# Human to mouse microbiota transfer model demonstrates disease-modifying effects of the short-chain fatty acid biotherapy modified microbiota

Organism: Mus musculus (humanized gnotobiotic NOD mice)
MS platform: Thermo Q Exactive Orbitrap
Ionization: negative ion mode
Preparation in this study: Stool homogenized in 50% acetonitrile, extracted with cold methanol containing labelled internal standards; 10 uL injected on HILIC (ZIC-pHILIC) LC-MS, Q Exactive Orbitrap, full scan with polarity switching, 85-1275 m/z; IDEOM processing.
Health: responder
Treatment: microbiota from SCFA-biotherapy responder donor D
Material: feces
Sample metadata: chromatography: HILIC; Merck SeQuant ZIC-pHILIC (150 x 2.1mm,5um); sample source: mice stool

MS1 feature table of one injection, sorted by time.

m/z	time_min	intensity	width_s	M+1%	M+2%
250.1574	5.68	2.6e6	11	-	-
229.1558	5.68	7.9e5	8	-	-
285.1127	5.68	5.3e5	23	-	-
637.3092	5.70	1.1e6	11	27	-
343.1030	5.70	5.9e5	48	-	-
201.1133	5.70	5.6e5	16	-	-
289.0865	5.70	5.0e5	8	-	-
231.0513	5.70	4.7e5	57	-	-
199.0889	5.70	3.6e5	6	-	-
151.0764	5.70	3.6e5	16	-	-
206.0822	5.70	3.5e5	10	-	-
290.0683	5.70	3.2e5	13	-	-
123.0087	5.70	3.2e5	6	-	-
327.1046	5.70	3.2e5	5	-	-
262.1081	5.70	3.0e5	32	-	-
153.0193	5.70	2.9e5	55	-	-
345.2286	5.71	1.2e6	13	23	-
423.1766	5.71	1.2e6	15	27	-
381.1914	5.71	1.1e6	7	29	-
297.0973	5.71	7.9e5	13	-	-
225.1131	5.71	7.1e5	14	-	-
312.1084	5.71	5.5e5	48	-	-
285.0978	5.71	5.2e5	53	-	-
297.1460	5.71	4.9e5	15	-	-
150.0196	5.71	4.9e5	18	-	-
182.0822	5.71	4.7e5	30	-	-
283.0953	5.71	4.5e5	56	-	-
332.1146	5.71	4.2e5	16	-	-
385.2225	5.71	3.9e5	15	-	-
273.0978	5.71	3.8e5	35	-	-
272.1138	5.71	3.8e5	42	-	-
242.6087	5.71	3.7e5	15	-	-
300.1930	5.71	3.6e5	8	-	-
389.1648	5.71	3.5e5	12	-	-
547.2784	5.71	3.5e5	8	-	-
377.1356	5.71	3.4e5	16	-	-
164.0717	5.71	3.2e5	20	-	-
278.0672	5.71	3.2e5	41	-	-
420.1302	5.71	3.2e5	17	-	-
175.0976	5.71	3.2e5	23	-	-
293.1149	5.71	3.1e5	26	-	-
168.0666	5.71	3.1e5	25	-	-
389.1364	5.71	3.0e5	9	-	-
261.0988	5.71	3.0e5	12	-	-
341.1971	5.71	2.9e5	13	-	-
256.0651	5.73	1.6e6	8	-	-
295.6090	5.73	1.4e6	15	-	-
210.0771	5.73	1.0e6	84	-	-
196.0940	5.73	8.8e5	18	-	-
137.0607	5.73	5.9e5	30	-	-
379.2119	5.73	4.9e5	28	-	-
199.1087	5.73	4.4e5	18	-	-
224.0564	5.73	4.3e5	65	-	-
193.0507	5.73	4.3e5	33	-	-
308.0772	5.73	3.7e5	52	-	-
207.0862	5.73	3.7e5	21	-	-
273.1345	5.73	3.5e5	22	-	-
155.0714	5.73	3.4e5	9	-	-
327.1208	5.73	3.1e5	14	-	-
397.1132	5.73	2.9e5	5	-	-
310.1291	5.73	2.8e5	22	-	-
540.2557	5.74	2.6e6	14	27	-
254.1030	5.74	1.5e6	15	-	-
389.1927	5.74	1.4e6	20	-	-
243.0880	5.74	7.5e5	75	-	-
194.0784	5.74	5.6e5	15	-	-
263.0709	5.74	5.5e5	13	-	-
321.1458	5.74	4.6e5	23	-	-
314.1247	5.74	4.3e5	15	-	-
139.0400	5.74	3.9e5	85	-	-
315.1816	5.74	3.8e5	27	-	-
354.1184	5.74	3.7e5	23	-	-
153.0557	5.74	3.5e5	56	-	-
346.0936	5.74	3.4e5	25	-	-
361.1614	5.74	3.3e5	27	-	-
202.1085	5.74	3.3e5	28	-	-
279.0994	5.74	3.2e5	34	-	-
360.2110	5.74	3.1e5	12	-	-
265.1197	5.74	3.1e5	20	-	-
237.0597	5.74	3.0e5	18	-	-
155.0349	5.74	2.8e5	8	-	-
231.0874	5.74	2.8e5	35	-	-
131.0712	5.76	1.0e6	13	-	-
217.1079	5.76	8.9e5	40	-	-
259.0827	5.76	8.0e5	74	-	-
180.0666	5.76	6.5e5	16	-	-
223.1087	5.76	4.3e5	79	-	-
183.0662	5.76	4.3e5	56	-	-
261.1346	5.76	4.2e5	12	-	-
115.0400	5.76	3.7e5	64	-	-
229.1082	5.76	2.8e5	45	-	-
103.0400	5.77	9.6e5	62	-	-
170.0822	5.77	5.8e5	40	-	-
247.0825	5.77	4.2e5	31	-	-
184.0979	5.77	3.8e5	21	-	-
172.0980	5.77	3.3e5	17	-	-
243.1600	5.77	3.1e5	20	-	-
225.1607	5.77	3.0e5	5	-	-
194.0480	5.79	5.9e5	55	-	-
362.1245	5.79	4.6e5	42	-	-
